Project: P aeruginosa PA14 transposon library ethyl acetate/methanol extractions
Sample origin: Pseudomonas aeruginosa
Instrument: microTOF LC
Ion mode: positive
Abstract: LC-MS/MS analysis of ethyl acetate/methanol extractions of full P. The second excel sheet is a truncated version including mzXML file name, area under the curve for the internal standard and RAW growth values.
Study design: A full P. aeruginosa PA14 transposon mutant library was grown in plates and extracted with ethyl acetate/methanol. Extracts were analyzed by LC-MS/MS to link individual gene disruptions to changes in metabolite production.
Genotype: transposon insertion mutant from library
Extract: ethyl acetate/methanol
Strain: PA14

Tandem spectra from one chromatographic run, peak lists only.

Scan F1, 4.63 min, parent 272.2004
120.0458   1;
145.0535   1;
146.0609   1;
147.0603   1;
159.0671   33;
160.0744   3;
162.0524   2;
168.0803   2;
169.0863   1;
172.0755   22;
173.0833   5;
175.0638   4;
184.0748   18;
185.0837   17;
186.0821   4;
187.0987   1;
188.0832   1;
198.0898   1;
212.1179   1;
229.1721   1;
270.1854   34;
272.2012   100

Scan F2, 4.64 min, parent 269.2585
98.9893   3;
130.0758   3;
147.0640   3;
158.0583   5;
159.0677   72;
167.0728   3;
168.0751   13;
169.0808   5;
172.0751   36;
173.0812   5;
176.0639   3;
180.0871   3;
182.9928   4;
184.0752   100;
185.0829   52;
186.0814   9;
198.0901   16;
199.1002   3;
212.0858   3;
214.1330   3

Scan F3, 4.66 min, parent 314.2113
158.0604   14;
159.0687   53;
160.0717   12;
162.0552   10;
163.0592   7;
172.0761   49;
175.0613   21;
176.0700   6;
183.0708   10;
184.0768   27;
185.0862   6;
186.0922   7;
188.0725   9;
196.0781   5;
198.0928   17;
200.1066   7;
202.0906   6;
216.1036   13;
230.1185   8;
296.1996   10;
312.2028   7;
314.2125   100

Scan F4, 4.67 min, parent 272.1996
144.0421   2;
146.0642   1;
147.0657   2;
159.0676   28;
160.0734   8;
168.0785   2;
172.0758   19;
173.0809   2;
175.0645   5;
176.0754   2;
184.0751   14;
185.0808   12;
188.0715   3;
190.0147   1;
197.1088   1;
198.0909   2;
199.0837   2;
212.1140   2;
214.0944   2;
240.1073   1;
270.1865   26;
272.2006   100

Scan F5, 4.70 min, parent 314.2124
146.0599   7;
158.0617   16;
159.0692   55;
160.0741   17;
162.0546   14;
172.0748   29;
173.0834   7;
174.0577   9;
175.0640   11;
176.0732   10;
183.0692   8;
184.0745   19;
185.0825   12;
186.0897   13;
188.0690   16;
198.0936   12;
202.0844   7;
210.0908   6;
212.1092   6;
216.1034   9;
296.2002   8;
314.2112   100

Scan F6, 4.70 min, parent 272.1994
125.0170   2;
145.0511   4;
146.0687   2;
147.0675   4;
158.0529   3;
159.0674   37;
160.0788   6;
162.0526   2;
168.0813   5;
172.0761   19;
173.0852   3;
175.0644   8;
181.0380   2;
184.0764   20;
185.0838   22;
186.0815   6;
188.0722   4;
198.0934   4;
200.0730   3;
226.1812   2;
270.1837   32;
272.2017   100

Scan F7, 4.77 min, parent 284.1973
130.0675   3;
146.0595   17;
147.0642   12;
159.0726   4;
160.0721   3;
161.0480   3;
172.0758   3;
173.0828   3;
174.0553   17;
175.0646   33;
176.0669   6;
184.0802   3;
185.0825   8;
186.0569   100;
187.0449   2;
188.0748   20;
189.0779   3;
198.0913   5;
200.0677   5;
201.0806   7;
202.0885   16;
214.0898   6

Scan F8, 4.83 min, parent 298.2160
145.0514   2;
146.0569   1;
159.0688   38;
160.0716   3;
168.0827   2;
172.0760   28;
173.0857   8;
174.0572   2;
175.0639   4;
183.0680   3;
184.0762   18;
185.0839   17;
186.0850   8;
192.9786   2;
196.0819   2;
198.0936   6;
210.0909   7;
212.1086   2;
227.1317   2;
252.1468   1;
296.2029   11;
298.2180   100

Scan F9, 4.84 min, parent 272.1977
157.0611   7;
159.0681   22;
168.0799   4;
170.0659   4;
172.0728   19;
173.0816   3;
174.0993   3;
175.0620   11;
176.0729   3;
184.0759   10;
185.0817   6;
186.0825   8;
189.0759   4;
198.0947   4;
199.1997   5;
211.0666   3;
214.1197   5;
226.2296   3;
228.1318   3;
248.9886   4;
270.1887   35;
272.1975   100

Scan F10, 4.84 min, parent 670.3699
71.0517   10;
86.0316   10;
112.1398   10;
129.0546   10;
146.0613   13;
153.1252   32;
171.0680   15;
171.1385   16;
172.1452   10;
185.0830   11;
221.1010   12;
245.0316   11;
255.2738   10;
275.1068   12;
315.1059   32;
317.1273   18;
319.1355   11;
333.1207   13;
357.1859   24;
381.2596   100;
503.2513   28;
527.3187   16

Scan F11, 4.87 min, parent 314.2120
130.0701   6;
158.0594   5;
159.0683   21;
160.0728   5;
162.0555   4;
172.0774   8;
173.0809   3;
174.0567   5;
175.0633   21;
176.0705   14;
183.0662   6;
184.0751   17;
186.0833   12;
188.0700   22;
189.0747   6;
198.0907   16;
199.0986   4;
212.1118   5;
244.1280   3;
296.2040   6;
312.2314   11;
314.2130   100

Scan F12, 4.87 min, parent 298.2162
130.0629   2;
158.0639   2;
159.0682   28;
160.0726   8;
168.0796   2;
172.0767   36;
173.0810   8;
174.0754   2;
183.0642   3;
184.0751   26;
185.0838   13;
186.0876   7;
196.0810   3;
198.0959   4;
199.0951   3;
200.1104   3;
211.1008   3;
212.1064   3;
224.1154   3;
242.1660   2;
296.1953   13;
298.2164   100

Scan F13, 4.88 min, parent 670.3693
85.0310   22;
153.1251   26;
159.0013   22;
166.9988   10;
171.1357   36;
182.9901   12;
211.1329   11;
239.0937   13;
245.0350   21;
263.0482   11;
315.1063   87;
316.1132   17;
333.1156   13;
381.2625   100;
391.1684   20;
503.2509   25;
527.3229   35;
528.3304   19;
537.2194   15;
555.2380   15;
561.2986   12;
566.1049   10

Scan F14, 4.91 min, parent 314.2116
130.0629   4;
132.0842   5;
146.0640   11;
158.0590   10;
159.0676   22;
160.0701   12;
162.0521   14;
172.0760   16;
174.0608   8;
175.0641   27;
176.0676   11;
183.0698   6;
184.0764   19;
185.0779   4;
186.0849   6;
188.0729   12;
198.0921   17;
199.0993   4;
212.1018   4;
240.1411   5;
312.2307   22;
314.2093   100

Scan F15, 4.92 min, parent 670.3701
85.0314   29;
153.0583   23;
153.1277   32;
171.1382   24;
185.0103   12;
189.1458   16;
191.0264   17;
201.0127   12;
203.0197   12;
203.1048   13;
211.1357   21;
245.0304   45;
263.0432   27;
275.1169   13;
281.0622   18;
305.1250   17;
315.1027   81;
381.2575   100;
409.1785   24;
503.2421   38;
527.3309   28;
537.2272   22

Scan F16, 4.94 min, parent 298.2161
145.0535   2;
154.0715   1;
156.0797   1;
158.0608   1;
159.0691   31;
160.0743   2;
168.0795   1;
169.0892   1;
172.0771   12;
173.0805   4;
183.0702   2;
183.9898   1;
184.0755   27;
185.0851   19;
186.0937   4;
187.0797   1;
198.0908   4;
203.1227   1;
211.0938   1;
228.1352   1;
296.2036   3;
298.2164   100

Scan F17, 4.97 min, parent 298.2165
118.0679   1;
156.0825   1;
159.0688   23;
160.0723   3;
168.0824   4;
169.0809   1;
172.0766   29;
173.0816   4;
174.0904   1;
177.0412   1;
184.0767   36;
185.0829   21;
186.0903   7;
187.0911   1;
198.0909   4;
199.1003   1;
200.1135   2;
206.1408   1;
211.0996   1;
278.2550   1;
296.2109   2;
298.2171   100

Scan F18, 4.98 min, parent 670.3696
98.9792   15;
101.0547   14;
127.0851   16;
141.0361   12;
153.1256   23;
163.0602   16;
171.0676   22;
171.1355   66;
190.1463   13;
211.1296   70;
220.0118   13;
315.1036   84;
333.1198   21;
381.2649   100;
382.2735   23;
391.1552   16;
409.1732   14;
503.2429   26;
527.3246   29;
528.3406   20;
537.1976   16;
585.3748   16

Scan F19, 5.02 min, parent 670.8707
140.0463   11;
153.1278   19;
159.0723   11;
168.1540   10;
201.0750   10;
203.0320   10;
211.1310   31;
217.0814   10;
235.2918   13;
245.0212   11;
275.2014   13;
288.1990   10;
295.9332   10;
315.1075   100;
316.1115   10;
331.1797   10;
357.1911   32;
381.2616   74;
382.2538   22;
392.1734   11;
503.2390   24;
527.3218   28

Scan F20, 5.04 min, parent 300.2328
146.0597   1;
158.0623   1;
159.0700   32;
160.0728   4;
168.0802   3;
169.0892   1;
172.0766   17;
173.0833   3;
175.0636   1;
183.0701   1;
184.0756   19;
185.0827   11;
186.0908   5;
198.0908   1;
214.1181   1;
298.2184   35;
300.2339   100

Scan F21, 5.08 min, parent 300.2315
132.0548   1;
143.0034   1;
146.0609   2;
158.0572   1;
159.0693   17;
160.0743   5;
168.0800   3;
172.0754   17;
173.0787   3;
175.0629   2;
182.0943   1;
184.0764   17;
185.0838   9;
188.0688   2;
198.0787   1;
213.0896   1;
214.1148   1;
251.3168   1;
298.2181   50;
300.2341   100

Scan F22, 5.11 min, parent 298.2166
158.0599   2;
159.0688   22;
160.0707   3;
168.0809   6;
169.0850   3;
172.0765   31;
173.0912   2;
175.0569   2;
183.0677   5;
184.0747   28;
185.0845   21;
186.0963   4;
187.0959   2;
198.0919   5;
199.0955   4;
200.1009   2;
214.1198   3;
228.1408   2;
248.9278   2;
260.0927   2;
293.1000   2;
298.2175   100

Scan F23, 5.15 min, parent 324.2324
69.0671   3;
146.0305   6;
158.0610   3;
159.0698   20;
160.0741   8;
170.1020   3;
172.0776   26;
178.0318   4;
180.0446   3;
184.0757   19;
185.0812   14;
186.0911   12;
187.1174   4;
190.0335   5;
198.0907   30;
199.0975   7;
200.1036   4;
210.0887   4;
212.1074   4;
224.1058   4;
228.1314   4;
324.2345   100

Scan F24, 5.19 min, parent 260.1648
131.0677   5;
133.0600   4;
147.0690   14;
174.0565   7;
175.0652   49;
176.0675   7;
184.0778   3;
186.0548   6;
187.0473   7;
188.0722   8;
189.0840   4;
190.0757   3;
258.1431   7;
260.1681   100

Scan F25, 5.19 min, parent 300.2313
144.1106   4;
148.0705   4;
159.0695   27;
160.0784   9;
161.0719   4;
168.0766   3;
172.0778   16;
173.0752   6;
175.0631   3;
177.0631   4;
184.0768   26;
185.0831   30;
186.0855   4;
191.0612   4;
199.0556   4;
200.0635   4;
227.1020   4;
246.0994   3;
286.1569   3;
290.9101   3;
298.2177   66;
300.2307   100

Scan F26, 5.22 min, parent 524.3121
98.9702   8;
135.1168   8;
153.1293   34;
169.0475   16;
171.1411   18;
172.1445   7;
173.0154   7;
185.0130   7;
185.0910   8;
186.0896   7;
191.0302   8;
211.1327   60;
221.0338   13;
290.1543   7;
306.2628   8;
313.1315   10;
331.1393   7;
348.1415   9;
357.1874   46;
381.2607   100;
409.1832   7;
477.2037   9

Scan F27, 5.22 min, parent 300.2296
130.0771   5;
138.9845   4;
144.1030   5;
146.0648   4;
159.0709   21;
160.0704   7;
168.0793   8;
172.0786   18;
173.0793   9;
174.0818   5;
176.0637   4;
184.0765   15;
185.0823   12;
186.0820   9;
198.0917   7;
199.0910   5;
237.0742   5;
262.1158   5;
263.1188   4;
298.1297   4;
298.2183   73;
300.2321   100

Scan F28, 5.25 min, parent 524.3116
85.0295   22;
111.1210   16;
129.0618   11;
153.1295   43;
169.0481   22;
171.1383   23;
185.0136   12;
203.0222   17;
211.1341   100;
245.0362   13;
281.1256   11;
287.1163   12;
305.1294   20;
317.1195   16;
331.1475   15;
357.1895   100;
381.2623   80;
382.2542   32;
391.1621   11;
409.1741   21;
415.2350   15;
433.2582   12

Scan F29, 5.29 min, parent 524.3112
85.0300   36;
111.1162   11;
135.1190   9;
153.1257   17;
169.0482   16;
171.1372   19;
177.0089   11;
191.0267   10;
203.0261   12;
211.1307   70;
227.0933   9;
245.1035   31;
263.1100   16;
287.1167   20;
329.1261   10;
331.1409   11;
357.1903   67;
381.2615   100;
382.2813   10;
397.2243   11;
409.1748   12;
415.2334   14

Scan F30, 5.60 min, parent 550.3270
96.0937   19;
138.1067   25;
170.9924   18;
191.0349   24;
204.0320   20;
211.1334   76;
227.0925   22;
229.1141   27;
245.1305   20;
271.1135   25;
289.1082   20;
305.1186   44;
327.1435   18;
342.6568   29;
357.1860   98;
363.2155   26;
379.1548   18;
407.2725   100;
408.2776   20;
409.2829   19;
425.2585   19;
443.2560   20

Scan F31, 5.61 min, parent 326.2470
85.0293   5;
146.0243   14;
160.0704   6;
162.0442   6;
169.0144   6;
172.0738   20;
173.0779   7;
180.0443   8;
184.0737   14;
185.0855   10;
186.0810   7;
187.0910   5;
190.0344   10;
195.0199   9;
198.0851   5;
199.0641   9;
209.0427   6;
239.2778   6;
245.1106   6;
271.1240   6;
273.1534   8;
326.2472   100

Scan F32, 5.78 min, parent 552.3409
153.1315   19;
169.0478   11;
171.1427   12;
187.0611   7;
211.1309   48;
237.1040   8;
239.1587   15;
245.0310   10;
253.2101   9;
263.0447   25;
309.1480   8;
311.1503   8;
311.3036   9;
323.1785   9;
357.1917   86;
385.2287   14;
408.2910   9;
409.1608   8;
409.2963   100;
434.2576   9;
443.2596   12;
487.5922   9

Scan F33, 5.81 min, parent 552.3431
135.1144   12;
163.1543   19;
169.0474   13;
171.1387   13;
185.0090   17;
187.0706   12;
203.0229   12;
211.1331   60;
231.1257   17;
233.1360   13;
239.1626   79;
263.0390   18;
266.1515   12;
345.1494   12;
347.1320   12;
357.1870   98;
358.1833   21;
385.2065   18;
409.2935   100;
443.2751   12;
444.2637   13;
462.2802   13

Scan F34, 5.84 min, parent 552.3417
143.0112   17;
163.1417   14;
164.1528   11;
169.0442   21;
181.1548   12;
211.1295   70;
221.0342   20;
239.1658   22;
247.0307   13;
250.1462   14;
255.1206   13;
263.1133   26;
284.1662   13;
302.1831   14;
305.1934   15;
313.0944   12;
317.1339   14;
321.1421   14;
357.1857   67;
385.2114   22;
399.1977   12;
409.2926   100

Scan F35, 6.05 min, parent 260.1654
133.0530   4;
146.0661   9;
147.0695   19;
158.0610   4;
159.0643   3;
160.0727   5;
175.0641   43;
175.1462   4;
176.0679   6;
184.0782   4;
186.0572   16;
188.0656   6;
189.0798   9;
258.1739   4;
260.1678   100

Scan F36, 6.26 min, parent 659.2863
163.1171   6;
260.1643   6;
285.1445   8;
323.1848   8;
337.0050   7;
338.2114   7;
363.1792   6;
401.1482   6;
478.3745   7;
582.2327   6;
602.2582   5;
659.2829   100

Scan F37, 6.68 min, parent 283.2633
146.0688   32;
158.0129   9;
175.0615   33;
186.0539   100;
197.0819   14;
203.8685   13;
226.0971   12

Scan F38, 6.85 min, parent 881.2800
116.0532   14;
128.1462   3;
172.1156   31;
173.1137   6;
286.0384   9;
288.0316   5;
289.0219   3;
396.1722   2;
399.8346   2;
423.3420   2;
434.3506   3;
441.2324   3;
471.1058   100;
471.4400   3;
472.1063   26;
472.3711   3;
473.0979   50;
474.1116   22;
475.0961   4;
476.0881   3;
647.2275   3;
812.6089   2

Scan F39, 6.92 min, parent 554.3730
212.0853   6;
265.1636   9;
288.1980   6;
303.1690   6;
389.3873   9;
478.9032   8;
550.6077   4;
551.3744   9;
551.6233   25;
552.3259   8;
552.6255   7;
554.3688   100

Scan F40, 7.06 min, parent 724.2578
279.1232   4;
281.0897   5;
319.1474   6;
333.0253   4;
359.0485   5;
361.0364   5;
399.0800   12;
401.0833   6;
415.1042   6;
416.1061   4;
417.1163   4;
433.1097   4;
449.1119   4;
549.2336   5;
667.1967   12;
668.1977   15;
669.1845   5;
683.2328   100;
684.2396   29;
685.2320   37;
686.2271   9;
687.2096   4

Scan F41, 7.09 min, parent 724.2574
226.9477   2;
244.9762   3;
335.0222   3;
359.0572   4;
399.0732   3;
401.0717   4;
415.0999   9;
417.1122   5;
433.1073   3;
449.1170   2;
481.0551   2;
493.1359   2;
613.1381   2;
629.1725   2;
667.1998   13;
668.1951   3;
669.2020   10;
683.2335   100;
684.2335   21;
685.2320   38;
686.2397   10;
687.2260   3

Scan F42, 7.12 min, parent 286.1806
146.0611   15;
147.0702   16;
158.0530   7;
159.0643   4;
170.0605   4;
174.0569   9;
175.0637   71;
176.0716   10;
177.0720   4;
184.0769   4;
186.0558   100;
187.0665   7;
188.0725   13;
189.0761   4;
198.0944   6;
200.0688   14;
201.0750   7;
202.0816   9;
203.0866   5;
214.0866   5;
284.3340   6;
286.1841   92

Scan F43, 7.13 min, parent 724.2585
108.0800   3;
141.0741   4;
185.1348   3;
228.9505   4;
333.0255   4;
359.0457   8;
381.0661   6;
399.0738   4;
415.1031   5;
479.0351   4;
549.2162   6;
627.1660   6;
628.1703   4;
667.2050   14;
668.1903   3;
679.7879   3;
683.2383   100;
684.2372   34;
684.4705   3;
685.2327   45;
686.2314   15;
721.3463   3

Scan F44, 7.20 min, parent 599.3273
177.1317   5;
183.0681   4;
188.0606   6;
219.1812   6;
235.0479   3;
253.2005   4;
260.1719   10;
261.1428   4;
274.1350   5;
286.1851   4;
287.1725   4;
288.1945   4;
289.1960   4;
324.2458   4;
380.1372   4;
412.2168   4;
419.2479   4;
490.8784   3;
552.4189   4;
553.5580   6;
597.5802   4;
599.3253   100

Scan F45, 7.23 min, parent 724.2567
279.1151   12;
359.0456   8;
361.0461   6;
399.0854   6;
400.0895   4;
403.1174   4;
404.1035   6;
415.1164   8;
433.1192   9;
438.2922   4;
493.1455   4;
570.1161   5;
627.1601   5;
662.3316   4;
667.1964   9;
668.1898   5;
669.2007   11;
683.2313   100;
684.2407   31;
685.2374   25;
685.4426   8;
686.2310   10

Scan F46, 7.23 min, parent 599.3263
149.0187   11;
191.0618   13;
211.0756   11;
235.0574   15;
253.1495   11;
260.1599   24;
270.9509   16;
286.1718   16;
298.1855   11;
302.1058   11;
309.1259   13;
311.3264   12;
372.2984   11;
374.2319   11;
392.2621   11;
395.1584   10;
410.1741   12;
537.4348   11;
584.3120   10;
596.4075   13;
597.4042   11;
599.3298   100

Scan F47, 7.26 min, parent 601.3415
138.0990   11;
199.1537   6;
205.1896   7;
251.1444   8;
260.1637   7;
266.1090   8;
279.0948   5;
304.1132   8;
311.2914   7;
316.2367   7;
330.1936   9;
351.2639   10;
366.2094   9;
443.4296   6;
536.3839   6;
537.4252   5;
598.3715   6;
599.3240   42;
601.3387   100

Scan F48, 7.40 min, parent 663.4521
189.1634   5;
251.0444   5;
327.0823   10;
328.0848   6;
345.1872   6;
383.1475   8;
384.1404   15;
420.2268   5;
439.2015   38;
440.2007   17;
466.2130   3;
494.2588   4;
495.2664   100;
496.2710   29;
503.4843   5;
551.3276   84;
552.3223   29;
553.3369   10;
554.3796   5;
607.3889   48;
609.3977   4;
663.4503   12

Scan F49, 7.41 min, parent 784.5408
122.0991   100;
123.0963   15;
124.0874   12;
172.1199   3;
235.0085   3;
272.1646   3;
343.9212   3;
383.1377   3;
439.2000   7;
495.2765   7;
496.2590   5;
551.3188   5;
599.5092   3;
606.5215   3;
607.3932   8;
608.3851   6;
611.4292   3;
663.4583   3;
679.5019   3

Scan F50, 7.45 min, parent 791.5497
73.0424   10;
122.0911   12;
123.0932   7;
124.0923   5;
126.0956   8;
127.0709   6;
129.1043   100;
130.1586   89;
131.1629   12;
133.0677   8;
495.2554   7

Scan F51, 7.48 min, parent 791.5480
96.1003   6;
124.0358   4;
124.0875   13;
129.1054   100;
129.9905   6;
130.1030   15;
130.1603   64;
131.1631   6;
286.1798   8;
300.6789   4;
330.1841   6;
439.2009   4;
441.2203   8;
495.2646   5;
496.2802   6;
551.3261   5;
552.2844   4;
607.4022   6;
664.4507   5;
685.4406   6;
686.4388   5;
731.5222   4

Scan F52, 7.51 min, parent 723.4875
439.2061   4;
495.2648   11;
496.2749   5;
551.3286   4;
552.3339   5;
607.3949   11;
663.4636   3;
685.4401   100;
686.4392   14;
703.4536   2

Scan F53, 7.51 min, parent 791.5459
122.0984   7;
124.0784   8;
129.1035   100;
130.1073   20;
130.1612   66;
131.1705   12;
134.1141   5;
219.1719   4;
260.1653   6;
274.1774   6;
307.1014   7;
497.2829   7;
552.3145   4;
607.3708   4;
608.3757   6;
686.3902   4;
691.5360   4

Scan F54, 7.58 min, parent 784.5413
122.0985   100;
123.0991   19;
124.0883   11;
129.1049   3;
452.3066   3;
454.3016   3;
457.2682   5;
495.2496   8;
497.2809   4;
582.4172   4

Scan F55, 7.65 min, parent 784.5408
122.0102   3;
122.0975   100;
123.1011   7;
124.0861   11;
125.0877   6;
214.1788   6;
291.0507   8;
296.1183   6;
323.3032   3;
383.1233   5;
439.1977   4;
440.2002   3;
551.3319   10;
597.7282   3;
608.3809   4;
639.4645   4;
663.4449   3;
665.4814   4;
685.4973   3;
782.2416   4

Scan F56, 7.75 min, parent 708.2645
274.1011   4;
299.0221   6;
315.0471   5;
317.0435   5;
321.1630   5;
383.0811   12;
386.0771   4;
399.0786   7;
417.1259   11;
433.1136   12;
434.1278   4;
461.0660   9;
651.2015   15;
652.2066   4;
653.2090   6;
667.2338   100;
668.2402   50;
669.2316   48;
670.2398   15;
671.2225   5;
685.2621   16;
708.2623   6

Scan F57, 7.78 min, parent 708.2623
299.0248   15;
317.0254   7;
333.0568   7;
383.0844   5;
417.1272   7;
433.1110   8;
439.1895   5;
495.2560   6;
533.2104   6;
551.3090   7;
595.1285   6;
607.3943   7;
635.1680   6;
651.1994   14;
652.2092   7;
653.2009   11;
667.2324   100;
668.2420   38;
669.2277   44;
670.2326   19;
671.2098   8;
685.2317   11

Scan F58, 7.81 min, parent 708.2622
223.0559   10;
227.2162   8;
233.1831   7;
260.1629   13;
299.0270   14;
301.0188   10;
317.0362   10;
333.0453   12;
383.0883   11;
403.1017   7;
433.1148   21;
477.1458   9;
526.4931   8;
551.3301   10;
611.1689   7;
651.2019   9;
653.1977   22;
667.2338   100;
668.2413   29;
669.2369   37;
670.2263   21;
685.2438   8
